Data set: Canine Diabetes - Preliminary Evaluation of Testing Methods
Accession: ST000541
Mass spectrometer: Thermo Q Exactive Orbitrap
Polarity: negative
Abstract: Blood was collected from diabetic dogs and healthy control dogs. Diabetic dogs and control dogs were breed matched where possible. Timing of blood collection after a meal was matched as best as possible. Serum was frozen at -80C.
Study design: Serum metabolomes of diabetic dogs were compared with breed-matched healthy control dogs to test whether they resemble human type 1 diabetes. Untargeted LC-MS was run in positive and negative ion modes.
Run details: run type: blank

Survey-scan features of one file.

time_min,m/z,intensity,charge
17.03,212.0578,6.8e4,-
17.03,199.0375,6.4e4,-
17.03,185.0343,6.1e4,-
17.03,137.0230,5.2e4,-
17.03,212.0688,5.0e4,-
17.03,212.0809,4.7e4,-
17.03,250.0848,4.2e4,-
17.03,178.0497,4.2e4,-
17.03,229.0843,3.7e4,-
17.03,240.1001,3.6e4,-
17.03,166.0500,3.0e4,-
17.03,198.0665,1.2e5,-
17.03,198.0421,1.1e5,-
17.03,224.0691,9.7e4,-
17.03,189.0418,8.4e4,-
17.03,225.0891,7.7e4,-
17.03,186.0664,6.3e4,-
17.03,236.0690,5.9e4,-
17.03,226.0847,5.8e4,-
17.03,189.0533,3.5e4,-
17.03,81.0089,3.4e4,-
17.03,98.0118,1.4e5,-
17.03,159.0432,1.3e5,-
17.03,223.0737,1.2e5,-
17.03,148.0152,8.3e4,-
17.03,210.0535,6.8e4,-
17.03,224.0809,5.1e4,-
17.03,208.0503,5.0e4,-
17.03,225.0530,4.0e4,-
17.03,175.0381,3.1e4,-
17.03,78.0092,2.1e4,-
17.04,210.0661,9.3e4,-
17.04,189.0662,6.8e4,-
17.04,227.0685,6.4e4,-
17.04,221.0581,7.8e4,-
17.04,222.0656,3.9e4,-
17.04,195.0316,3.1e4,-
17.04,209.0470,2.9e4,-
17.05,185.0468,1.2e5,-
17.05,208.0628,1.1e5,-
17.05,181.0399,7.5e4,-
17.05,207.0425,6.2e4,-
17.05,210.0784,6.2e4,-
17.05,76.0061,5.0e4,-
17.05,194.0349,4.9e4,-
17.05,176.0464,4.4e4,-
17.05,185.0833,3.4e4,-
17.05,96.0087,1.1e5,-
17.05,195.0552,8.9e4,-
17.05,167.0240,6.4e4,-
17.05,136.0277,5.1e4,-
17.05,207.0550,4.3e4,-
17.05,235.0738,4.0e4,-
17.05,178.0410,3.6e4,-
17.05,201.0419,2.3e4,-
17.05,135.0201,1.3e5,-
17.05,92.0138,1.1e5,-
17.05,168.0559,1.0e5,-
17.05,206.0471,9.6e4,-
17.05,101.0143,7.7e4,-
17.05,182.0600,7.5e4,-
17.05,197.0470,6.6e4,-
17.05,195.0673,6.5e4,-
17.05,184.0390,4.5e4,-
17.05,190.9283,3.7e4,-
17.05,146.9385,3.2e4,-
17.05,233.0580,2.9e4,-
17.05,209.0704,2.7e4,-
17.05,188.0464,2.3e4,-
17.05,148.9447,2.2e4,-
17.05,122.0079,2.2e4,-
17.06,152.9392,1.3e5,-
17.06,108.9493,9.1e4,-
17.06,171.9337,7.4e4,-
17.06,109.9419,5.9e4,-
17.06,124.9444,3.9e4,-
17.06,107.9414,2.9e4,-
17.06,187.9289,2.6e4,-
17.06,207.9311,2.3e4,-
17.06,137.0356,1.3e5,-
17.06,110.0120,5.6e4,-
17.06,122.0122,5.5e4,-
17.06,133.9447,5.2e4,-
17.06,81.0216,2.4e4,-
17.08,139.0302,1.2e5,-
17.08,193.0394,1.0e5,-
17.08,193.0518,1.0e5,-
17.08,180.0444,9.6e4,-
17.08,168.0206,9.6e4,-
17.08,169.0157,8.6e4,-
17.08,220.0628,5.5e4,-
17.08,193.0268,5.5e4,-
17.08,180.0566,4.1e4,-
17.08,218.0469,3.9e4,-
17.08,182.0234,3.9e4,-
17.08,205.0393,3.2e4,-
17.08,161.0230,3.0e4,-
17.08,207.0674,2.8e4,-
17.08,89.9984,1.4e5,-
17.08,152.0253,1.4e5,-
17.08,112.0068,1.3e5,-
17.08,147.0200,1.3e5,-
17.08,164.0255,1.3e5,-
17.08,157.0281,1.3e5,-
17.08,170.0360,1.2e5,-
17.08,152.0128,1.1e5,-
17.08,192.0315,1.1e5,-
17.08,156.0208,1.1e5,-
17.08,183.0313,9.1e4,-
17.08,178.0285,9.1e4,-
17.08,166.0289,7.5e4,-
17.08,179.0242,7.2e4,-
17.08,141.0456,6.6e4,-
17.08,192.0444,6.1e4,-
17.08,174.0308,6.1e4,-
17.08,130.0048,5.9e4,-
17.08,181.0277,5.8e4,-
17.08,151.0176,5.6e4,-
17.08,171.0198,5.1e4,-
17.08,155.0129,4.7e4,-
17.08,133.9996,4.1e4,-
17.08,205.0517,3.5e4,-
17.08,180.0195,3.4e4,-
17.08,133.0044,3.4e4,-
17.08,189.0205,3.0e4,-
17.08,170.0110,2.9e4,-
17.08,159.0200,2.8e4,-
17.08,204.0314,2.8e4,-
17.08,172.0152,2.8e4,-
17.08,222.0785,2.8e4,-
17.08,173.0229,2.7e4,-
17.08,139.0176,2.5e4,-
17.08,137.0145,8.5e4,-
17.08,104.0211,7.5e4,-
17.08,119.0080,5.0e4,-
17.08,190.0158,4.8e4,-
17.08,112.0191,3.4e4,-
17.08,107.0208,3.1e4,-
17.08,177.0208,2.9e4,-
17.08,219.0425,2.7e4,-
17.08,100.0051,2.6e4,-
17.08,147.0074,2.4e4,-
17.08,148.0027,2.2e4,-
17.09,87.0195,1.2e5,-
17.09,156.0079,6.4e4,-
17.09,129.0097,3.3e4,-
17.09,92.0015,2.7e4,-
17.09,219.0546,2.2e4,-
17.11,82.9714,1.2e5,-
17.11,78.9183,8.0e4,-
17.11,98.9753,2.8e4,-
17.11,143.9839,2.4e4,-
17.12,94.0043,9.2e4,-
17.12,83.0008,8.0e4,-
17.12,112.0151,6.2e4,-
17.12,80.9163,7.7e4,-
17.12,126.9050,6.9e4,-
17.12,162.9824,3.1e4,-
17.12,95.9962,2.3e4,-
17.13,115.0513,5.0e4,-
17.13,74.0030,4.1e4,-
17.13,118.9926,2.6e4,-
17.13,86.0243,2.3e4,-
17.13,114.0309,2.2e4,-
17.18,83.9960,7.2e4,-
17.35,90.0094,5.4e4,-
17.40,89.0141,7.8e4,1
17.40,90.0094,7.6e4,1
17.40,88.0063,2.5e4,-
17.47,90.0094,7.2e4,-
17.47,89.0141,6.3e4,-
17.47,103.0174,3.0e4,-
17.47,88.0062,2.3e4,-
